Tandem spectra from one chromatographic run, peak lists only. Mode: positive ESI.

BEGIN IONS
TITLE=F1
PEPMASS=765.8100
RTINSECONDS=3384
164.0179 31
184.0337 27
382.4279 541
383.4065 999
384.4015 602
385.2709 18
484.4460 11
602.6650 19
623.7755 53
624.6615 421
625.6549 108
641.9266 12
642.6268 39
643.5167 12
667.5181 115
668.4630 13
706.5905 49
707.5262 39
721.5808 47
722.5260 578
723.6473 156
729.7596 10
747.7687 43
748.5931 25
749.6136 13
765.8163 56
END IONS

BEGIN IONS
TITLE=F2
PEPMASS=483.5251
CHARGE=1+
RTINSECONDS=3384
216.2483 92
217.1978 161
231.1470 699
268.3132 88
283.1714 117
297.3173 146
311.3706 72
326.3253 69
329.2377 76
343.2888 182
396.4338 76
397.4745 141
420.5144 69
422.1745 96
423.4558 230
424.2480 76
425.3828 170
426.4940 82
427.5190 152
437.4913 128
447.4368 122
451.4243 115
453.6620 125
455.5183 77
464.6972 308
466.4582 999
467.3547 90
475.1914 203
END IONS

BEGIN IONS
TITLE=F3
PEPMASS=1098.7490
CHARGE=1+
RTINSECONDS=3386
469.3149 16
498.4512 76
594.6417 169
611.5936 11
612.6866 999
613.6522 15
773.2799 11
774.6244 219
785.6530 17
786.6868 23
935.4044 23
936.7083 441
937.7894 10
1080.8396 52
1081.5764 16
END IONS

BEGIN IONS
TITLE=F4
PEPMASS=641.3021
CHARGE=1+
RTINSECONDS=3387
249.3008 32
255.2359 14
266.1645 13
267.1989 529
268.0359 11
283.2792 36
284.2443 27
340.0236 201
452.4941 10
473.3272 12
510.5708 25
524.5857 15
529.3286 10
533.4218 15
534.4616 22
578.6441 11
581.5645 15
583.5062 16
585.3668 91
605.7210 14
622.6653 189
624.1180 999
624.8156 16
END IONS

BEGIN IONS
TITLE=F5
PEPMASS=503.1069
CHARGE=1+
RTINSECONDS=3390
109.1003 20
121.0643 17
123.1164 23
131.0506 12
147.0654 47
149.0446 999
167.0552 333
198.7938 11
205.1215 22
219.1157 17
221.0836 165
233.1165 76
239.0949 120
260.8693 11
264.1743 37
281.0505 500
285.7796 11
299.0611 879
326.9653 78
341.0174 114
344.9760 468
359.0282 238
364.7714 11
399.0001 12
415.0359 467
END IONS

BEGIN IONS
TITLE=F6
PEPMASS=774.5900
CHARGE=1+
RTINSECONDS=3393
184.0242 999
185.0230 236
186.0207 80
390.3190 34
510.3988 10
589.7097 15
633.6246 21
714.7610 12
731.5643 19
755.9385 11
756.7533 47
757.7059 11
END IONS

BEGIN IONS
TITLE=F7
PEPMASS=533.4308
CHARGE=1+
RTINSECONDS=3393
123.1666 27
135.1021 30
151.1772 29
193.1184 20
207.1428 19
221.2629 21
237.2623 40
238.1968 19
250.2941 45
251.2756 31
265.2950 82
279.3189 251
305.3529 39
389.4019 24
417.4998 29
457.2735 21
459.5386 33
463.5174 25
473.4862 64
477.5240 48
489.5686 36
497.5013 89
501.3956 34
503.5541 27
505.7266 21
514.6568 96
515.5535 999
516.4411 91
END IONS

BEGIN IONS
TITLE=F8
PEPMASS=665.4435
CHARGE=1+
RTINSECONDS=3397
283.3351 95
322.0549 71
371.0971 214
381.1475 43
426.8311 33
427.4612 88
428.3716 55
442.4244 220
443.4638 467
444.3820 43
545.5498 34
549.5046 34
552.7176 62
553.5757 118
577.6031 44
581.6456 63
589.5378 41
604.8687 54
605.7023 112
607.6075 159
608.5287 209
609.4977 847
619.6985 73
629.7734 122
630.6248 639
646.7015 374
647.6386 999
648.5512 385
END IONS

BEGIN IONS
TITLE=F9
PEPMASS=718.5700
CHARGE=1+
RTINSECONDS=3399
184.0792 999
185.0946 47
186.0148 11
476.4330 10
477.4693 10
575.5978 14
576.7019 39
577.6392 387
699.7073 15
700.7423 26
END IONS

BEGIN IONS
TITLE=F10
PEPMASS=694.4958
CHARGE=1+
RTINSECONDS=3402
184.0750 867
185.0910 174
186.1608 52
483.5697 24
548.6489 17
570.6185 999
571.5651 49
575.6555 17
579.7300 42
590.7604 25
607.5548 39
608.6595 18
609.4901 25
617.4922 16
618.6248 30
620.6689 24
632.6683 18
633.7581 38
634.6691 33
636.5318 82
637.6758 103
638.5809 124
651.5682 27
658.5623 21
659.7236 19
675.6677 93
676.6751 173
677.7434 87
END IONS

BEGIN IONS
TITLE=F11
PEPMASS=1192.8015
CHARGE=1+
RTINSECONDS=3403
568.7017 439
592.3783 275
615.3368 160
637.6394 216
718.6273 180
731.5609 444
755.0667 380
791.4481 216
839.0757 411
839.7429 316
895.7272 406
937.6594 263
963.1616 187
976.8118 440
994.2067 265
1028.9272 189
1061.2318 162
1075.1564 197
1081.6564 276
1108.1493 172
1118.6893 318
1133.0405 573
1136.8700 336
1141.8413 253
1144.7722 278
1147.7394 204
1175.0081 999
1176.0441 311
END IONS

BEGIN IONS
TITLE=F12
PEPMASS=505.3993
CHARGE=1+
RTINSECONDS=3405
109.1165 33
122.9590 36
137.0759 44
193.1675 58
221.1026 55
223.0886 40
237.1618 43
281.0462 172
282.0526 37
283.0708 230
347.2690 56
379.4373 48
386.4175 31
403.3804 38
411.3157 31
417.2809 119
421.3979 34
431.4522 50
445.5318 64
447.4708 86
449.4782 78
469.4306 72
470.4024 34
473.4872 34
486.5529 37
487.5654 999
488.5785 108
497.5599 39
END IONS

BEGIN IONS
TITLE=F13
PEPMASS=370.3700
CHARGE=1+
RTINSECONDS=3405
90.0210 999
204.1634 101
281.0744 200
282.1207 622
311.2457 92
336.2778 554
353.2392 150
354.4037 199
360.4451 92
END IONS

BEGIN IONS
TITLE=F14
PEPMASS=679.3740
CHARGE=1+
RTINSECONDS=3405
151.1889 12
165.1656 13
184.0728 12
207.1271 11
209.1606 12
305.2758 211
322.0123 423
323.2926 999
324.0811 20
340.3923 12
371.0224 66
413.1789 14
555.6869 13
559.4986 29
567.4225 34
581.6407 40
620.6666 11
622.8376 32
623.4841 169
660.7471 83
661.7051 241
662.3948 762
END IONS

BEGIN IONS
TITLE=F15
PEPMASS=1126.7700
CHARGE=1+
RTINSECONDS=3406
329.9100 423
353.2715 353
492.1481 162
498.2039 231
554.5240 264
580.3617 270
615.8188 276
623.7158 231
774.7053 162
784.1112 253
784.8346 213
806.6382 296
822.8718 367
858.9091 145
869.8051 274
877.7396 188
964.8801 902
968.8204 265
994.9108 254
997.0117 212
1003.9313 392
1039.2047 215
1040.0114 164
1053.1553 182
1068.8414 167
1081.3359 171
1091.2605 150
1109.0359 999
END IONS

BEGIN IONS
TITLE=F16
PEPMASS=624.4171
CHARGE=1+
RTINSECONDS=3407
221.1162 42
267.3249 29
295.1890 30
312.3842 38
337.3487 29
340.2923 59
342.3842 43
369.3406 32
510.9839 29
512.4331 82
534.6914 36
538.9942 38
540.5788 49
548.7011 33
561.8167 40
563.6781 36
564.6453 117
566.5524 90
567.5635 154
568.5189 597
577.6063 43
578.7571 46
579.5746 30
589.6219 73
592.7037 53
605.8738 127
606.6845 999
607.5685 239
END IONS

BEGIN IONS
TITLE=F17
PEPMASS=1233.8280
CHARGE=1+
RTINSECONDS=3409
400.8307 179
521.4738 304
541.3578 516
574.5439 206
622.3688 644
643.4557 808
825.0048 323
834.8151 410
838.5825 337
879.7440 569
911.6505 711
961.6831 273
977.7247 503
979.9033 349
1025.6313 538
1060.2308 190
1071.9910 883
1109.5206 524
1139.6503 318
1149.0314 186
1159.7561 256
1171.3409 560
1174.0667 406
1178.1626 273
1197.9683 429
1200.8849 708
1215.7573 999
1216.5935 377
END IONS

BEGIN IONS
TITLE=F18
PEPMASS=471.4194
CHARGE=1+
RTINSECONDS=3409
145.0724 31
173.1385 186
187.1144 12
201.1503 999
202.2031 42
203.2239 21
217.1809 29
219.1409 94
243.2503 35
414.4839 11
415.3460 12
453.4424 99
454.5213 60
END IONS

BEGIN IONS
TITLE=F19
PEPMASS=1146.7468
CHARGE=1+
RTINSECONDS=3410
984.8433 999
985.8221 208
END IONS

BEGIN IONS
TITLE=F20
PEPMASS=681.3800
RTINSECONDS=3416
235.2078 25
282.2221 14
307.3760 22
322.0097 152
323.2780 434
324.2734 420
341.2197 24
370.9702 23
429.1976 15
502.5255 16
512.3642 23
535.6581 65
557.5705 17
568.6429 28
569.4961 119
570.2919 15
605.3689 24
607.4286 30
621.4466 15
622.6258 32
623.5803 23
624.5148 112
625.4741 490
626.5795 18
634.1893 16
662.9808 205
664.3090 999
665.3002 14
END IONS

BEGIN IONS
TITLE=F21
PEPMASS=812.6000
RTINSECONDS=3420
110.0211 14
120.9659 50
124.9996 33
184.0729 999
185.0766 154
186.0771 53
207.9975 235
605.5489 56
627.5334 16
END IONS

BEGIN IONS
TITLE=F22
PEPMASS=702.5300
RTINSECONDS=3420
95.0856 22
97.1011 30
109.1010 16
121.1011 19
123.1166 16
133.0859 28
135.1168 22
184.0730 113
227.2001 18
237.2211 16
238.2250 17
292.2996 25
293.3024 31
294.3048 16
311.2577 690
312.2611 999
313.2639 537
337.2720 28
338.2768 38
339.2889 385
340.2929 57
341.2945 34
364.2606 51
390.2767 107
391.2794 160
392.2825 112
561.5248 41
684.5200 26
END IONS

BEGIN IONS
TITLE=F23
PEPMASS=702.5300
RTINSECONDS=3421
311.2930 131
312.3195 193
313.2824 106
339.3274 85
340.2607 11
341.3623 10
362.2531 34
363.2780 32
364.3015 321
365.2845 36
366.3895 19
390.3480 633
391.3270 999
392.3244 712
393.0795 17
503.2986 16
560.8829 11
561.6162 230
683.6974 39
684.6522 339
685.5911 35
END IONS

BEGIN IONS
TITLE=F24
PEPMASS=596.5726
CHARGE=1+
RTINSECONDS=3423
92.8824 676
142.8612 611
166.9795 655
197.1313 710
211.7967 655
313.2295 587
359.3481 594
364.3914 999
529.3770 781
558.4387 678
END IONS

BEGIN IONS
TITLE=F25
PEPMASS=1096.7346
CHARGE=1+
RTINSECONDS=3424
494.1519 21
500.3877 29
511.8465 22
540.6512 32
541.7303 61
556.7679 53
565.7369 28
574.6450 47
592.7104 153
610.7083 66
722.4148 23
754.8171 53
772.8442 38
829.5908 20
916.8253 41
934.8337 188
949.8789 27
950.7828 26
977.1228 22
1035.9891 28
1037.0178 28
1038.0626 41
1038.8491 29
1047.4232 33
1052.8063 35
1064.8574 31
1078.8890 999
1079.9242 77
END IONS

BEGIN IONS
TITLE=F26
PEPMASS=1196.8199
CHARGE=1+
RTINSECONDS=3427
563.3564 170
564.4021 218
565.3207 145
619.4773 177
620.3478 288
621.4426 221
675.5504 167
676.4441 411
677.4389 277
729.4916 454
730.3735 772
731.3901 786
732.5159 581
733.5236 519
785.3586 495
786.4468 999
787.4365 866
788.5706 136
841.7238 432
842.5392 750
843.4788 716
845.6342 131
897.6149 159
898.6630 503
899.5620 491
900.6639 139
901.8070 161
955.6276 176
END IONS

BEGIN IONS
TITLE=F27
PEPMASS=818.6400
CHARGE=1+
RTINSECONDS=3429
184.1141 61
562.4570 15
631.6853 87
632.7073 168
633.7086 999
634.7067 26
635.7061 10
647.5802 32
677.6819 80
756.8351 11
758.7826 20
759.6898 120
760.7842 39
775.7948 11
786.7380 15
800.7301 73
801.7987 49
END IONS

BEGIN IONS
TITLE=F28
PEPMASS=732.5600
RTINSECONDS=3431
163.1813 17
184.0698 999
185.0472 48
205.0943 40
206.1651 12
231.1107 14
269.2223 12
287.2458 25
305.1607 28
397.2720 22
398.3018 11
407.3642 11
435.3382 21
453.3230 37
454.3398 21
509.4229 16
510.3516 16
527.4749 28
528.4414 17
569.4064 182
570.4086 148
571.4446 17
590.6129 16
591.6072 75
675.1594 15
713.6664 31
714.7634 56
732.5701 64
END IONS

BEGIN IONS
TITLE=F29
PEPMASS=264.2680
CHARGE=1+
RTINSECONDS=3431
57.0284 30
109.0983 11
112.0911 13
121.1303 18
132.0971 999
133.1098 936
146.1614 40
154.9937 20
163.1841 27
165.1815 16
167.1198 30
206.1925 43
207.2084 18
222.1481 61
232.1365 14
246.1137 53
247.1344 82
END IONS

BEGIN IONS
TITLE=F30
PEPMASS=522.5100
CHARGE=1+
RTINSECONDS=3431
95.0857 17
109.1016 13
121.1008 14
184.0722 15
252.2681 73
253.2715 122
254.2750 61
256.2630 30
257.2661 34
258.2701 11
264.2681 546
265.2714 999
266.2747 534
282.2791 120
283.2819 215
284.2846 116
492.5030 17
504.5043 63
END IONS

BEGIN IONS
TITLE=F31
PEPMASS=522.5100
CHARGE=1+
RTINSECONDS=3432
253.2664 13
256.3034 21
257.3168 31
258.2307 13
264.2614 429
265.2488 756
266.2482 332
282.2233 58
283.2565 79
284.2371 42
491.5942 47
492.5521 162
502.5963 34
503.5800 244
504.5367 999
505.4630 16
END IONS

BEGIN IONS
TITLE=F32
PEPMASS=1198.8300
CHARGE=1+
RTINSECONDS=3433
565.3240 101
620.4314 75
621.3204 132
622.3932 71
676.4935 90
677.4811 164
678.4401 141
679.4851 78
730.4770 154
731.4325 287
732.4587 388
733.4867 342
734.5187 298
735.5341 106
786.6097 166
787.4814 300
788.4061 389
789.4319 264
842.9188 203
843.6736 246
844.5320 430
845.5609 263
898.8447 67
899.7111 247
900.6703 210
901.7446 166
921.7054 999
956.5986 125
END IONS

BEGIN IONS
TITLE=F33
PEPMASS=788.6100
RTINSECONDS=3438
184.0679 999
185.0371 195
186.0629 66
203.1535 13
205.1013 23
219.1711 98
220.1504 19
231.1229 12
287.1693 15
379.2495 12
397.2704 14
435.2443 10
453.3891 30
509.4624 14
510.4065 17
523.5269 15
524.5040 15
569.3904 75
570.4121 68
603.6301 62
625.4426 107
626.5644 96
729.6567 16
731.5665 11
732.5264 24
745.5337 14
769.7657 10
770.7460 17
END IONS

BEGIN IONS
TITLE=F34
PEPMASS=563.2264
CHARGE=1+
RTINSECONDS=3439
149.0659 177
159.0932 158
161.0451 61
171.0969 143
185.1424 44
187.0528 37
189.0815 71
201.0933 252
203.0729 26
213.1124 166
219.0918 71
231.1470 343
249.1321 413
265.1358 21
267.1096 21
297.1342 66
307.1639 48
337.1673 21
349.1500 74
367.2036 80
379.1893 208
397.2048 405
415.2387 170
457.2277 999
458.0272 20
503.2236 20
544.5846 44
545.4952 100
END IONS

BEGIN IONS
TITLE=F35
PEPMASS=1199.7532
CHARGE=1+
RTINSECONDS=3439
704.5944 14
732.6060 13
733.6874 10
789.4886 13
844.7202 12
845.8250 13
846.6635 20
847.6042 11
899.8680 54
900.7938 107
902.0382 15
921.7297 410
922.7366 999
923.6749 80
END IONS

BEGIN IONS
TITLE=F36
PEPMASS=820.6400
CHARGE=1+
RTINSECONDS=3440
184.0617 510
185.1971 21
489.3007 19
533.9407 21
540.5334 22
549.4896 31
582.5562 68
592.5398 21
610.8017 18
629.8147 22
634.9453 82
635.7084 112
637.6674 183
679.6809 47
713.6586 18
722.6013 59
733.8759 35
735.7029 33
760.6957 123
761.5969 999
762.7422 252
782.8322 38
784.4801 41
785.6494 24
789.0488 25
802.8878 249
803.8286 89
804.5491 17
END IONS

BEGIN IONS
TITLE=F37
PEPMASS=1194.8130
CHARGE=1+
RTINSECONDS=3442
563.3717 191
619.4522 207
675.4373 530
727.1953 11
728.1118 56
729.3159 719
731.4979 606
732.9669 11
783.7263 39
784.7117 192
785.3989 810
786.3724 28
787.4502 137
838.7017 12
839.8909 61
841.3213 999
842.0621 45
843.5919 90
895.4814 33
896.5128 59
897.4493 480
898.1318 20
899.7726 125
935.7653 15
952.8787 29
953.5920 138
1009.7133 10
END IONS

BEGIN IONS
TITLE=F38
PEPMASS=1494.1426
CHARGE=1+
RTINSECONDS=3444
732.6995 23
733.7032 36
734.6436 885
735.5723 33
747.7823 14
748.6622 158
760.6766 999
761.7047 61
762.8137 10
774.6578 150
775.6447 11
917.7500 53
943.8218 62
944.6725 11
1435.1910 65
1435.9893 11
END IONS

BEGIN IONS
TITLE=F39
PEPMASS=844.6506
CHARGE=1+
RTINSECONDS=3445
149.0602 17
163.1114 88
164.1147 27
184.0729 538
185.0777 10
205.1227 31
219.1740 999
220.1772 401
625.3655 18
626.3751 61
682.4384 28
END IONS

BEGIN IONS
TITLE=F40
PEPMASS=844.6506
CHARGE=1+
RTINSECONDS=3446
184.0434 189
203.1259 38
204.1855 35
219.1736 444
220.2521 205
261.1601 38
287.2830 50
397.3890 49
398.2712 36
453.3335 63
454.3796 53
566.5089 38
602.5396 36
625.4989 284
626.4569 744
627.3964 44
657.7714 96
658.6702 130
659.6805 999
681.5690 52
682.5114 232
714.5707 85
784.9320 62
785.8767 55
786.8397 166
788.6277 121
826.8964 114
844.6429 413
END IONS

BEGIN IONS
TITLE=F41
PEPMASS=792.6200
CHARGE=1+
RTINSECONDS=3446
184.0327 220
478.4087 15
504.5611 41
526.4001 15
605.7314 155
606.6735 223
607.6434 999
608.6498 23
651.6281 478
664.4697 41
665.1726 16
687.8051 14
694.6836 39
732.8160 16
733.6868 97
734.7449 32
749.6359 55
757.7885 12
762.6951 14
774.7423 143
775.7308 16
783.5031 12
END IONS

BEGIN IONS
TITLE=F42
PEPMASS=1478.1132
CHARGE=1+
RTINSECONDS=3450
390.3636 11
692.7761 14
716.6909 29
717.6949 71
718.6584 682
719.6009 29
732.7002 105
734.7878 15
744.7596 34
748.7289 12
760.6306 999
761.8324 47
762.7809 12
774.7643 112
775.6291 15
845.6633 11
901.6281 39
943.1681 15
1333.1039 11
1337.1985 16
1392.1654 13
1399.3927 21
1419.3236 45
1458.5865 18
1460.1545 11
END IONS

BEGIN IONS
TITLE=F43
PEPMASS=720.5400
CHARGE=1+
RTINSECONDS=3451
184.0359 231
184.9876 47
577.6276 106
578.6487 268
579.6047 999
580.4907 12
END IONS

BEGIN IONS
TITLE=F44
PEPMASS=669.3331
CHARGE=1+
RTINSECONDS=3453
277.3004 90
294.6999 37
295.3268 958
296.0475 22
340.0330 267
538.8023 16
552.8065 12
650.6863 111
652.2300 999
653.1072 21
END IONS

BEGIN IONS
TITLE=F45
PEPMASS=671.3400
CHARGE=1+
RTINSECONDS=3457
181.0934 13
207.1445 13
211.2087 11
221.2475 13
277.3383 48
279.3032 33
295.2463 491
296.3021 248
297.3065 190
340.0069 70
341.0910 51
342.0945 184
540.6613 41
614.5576 13
625.7059 19
651.9747 70
653.1105 107
654.2750 999
END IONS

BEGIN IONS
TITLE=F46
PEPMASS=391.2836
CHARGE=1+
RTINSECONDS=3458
71.1002 117
113.0764 302
148.9594 999
166.9867 170
251.1477 11
261.0921 150
279.1094 951
293.3556 62
347.3976 10
373.4477 84
END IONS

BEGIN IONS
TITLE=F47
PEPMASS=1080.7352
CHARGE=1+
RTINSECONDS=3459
339.4033 29
394.4006 21
478.2459 51
494.3583 19
540.6639 41
555.5505 23
576.6063 462
577.5100 20
594.7026 115
706.4854 38
724.1466 42
738.8717 74
756.5133 29
798.6355 28
814.4387 21
824.8346 28
894.8226 26
900.8784 104
918.8160 117
960.7131 27
986.4562 25
997.6177 69
1020.7333 27
1022.6548 28
1049.3232 37
1050.8297 37
1062.8213 999
1063.8881 149
END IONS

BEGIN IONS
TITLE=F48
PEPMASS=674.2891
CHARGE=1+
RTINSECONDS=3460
97.1010 26
106.8954 19
106.9007 19
119.9256 18
121.1008 39
153.1510 19
184.0737 27
199.8901 21
237.2223 35
254.2053 22
266.2836 53
285.2420 41
291.1035 24
311.2571 999
313.2822 20
339.2889 29
361.7304 23
364.2589 160
526.6440 21
605.9166 20
674.2870 510
END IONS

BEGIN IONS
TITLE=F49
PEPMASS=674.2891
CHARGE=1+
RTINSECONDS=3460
298.3336 12
311.3368 205
336.2989 18
364.2914 999
365.3100 28
390.3645 30
392.4163 14
533.6212 12
541.8052 12
542.8081 16
556.6210 42
557.6897 11
615.8044 13
655.8128 53
656.5974 227
657.4473 31
END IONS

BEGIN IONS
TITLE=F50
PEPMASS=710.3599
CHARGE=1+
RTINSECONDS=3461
91.8850 25
95.0850 40
107.0490 999
110.8555 33
120.9652 38
132.0902 41
149.0592 92
184.0725 111
229.2688 37
264.2682 311
283.2630 53
288.0956 40
288.8558 33
292.2989 380
293.3027 345
326.0096 30
428.4320 33
558.2222 36
600.9696 34
601.6215 50
END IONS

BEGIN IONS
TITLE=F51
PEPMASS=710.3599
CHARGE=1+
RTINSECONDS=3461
184.0508 165
211.1424 143
283.2162 167
292.2929 594
293.3082 509
297.2152 135
379.2340 209
397.1660 166
444.5395 118
530.5697 708
532.6608 141
537.7744 109
545.1719 176
548.5524 214
584.5804 161
585.6174 302
586.5690 199
605.4286 155
611.6198 120
652.5387 167
653.5385 130
654.4753 245
665.6638 122
667.6736 681
675.5717 149
691.7445 706
692.7140 999
693.4874 438
END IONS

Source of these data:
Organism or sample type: Homo sapiens
Mass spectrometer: LTQ Orbitrap Velos
Run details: material: primary human airway epithelial cells; time: 48 h; treatment: mock infection; extract: MPLEx chloroform/methanol, lipid phase; method: lipidomics, positive mode, LC-MS/MS, LTQ Orbitrap Velos
Data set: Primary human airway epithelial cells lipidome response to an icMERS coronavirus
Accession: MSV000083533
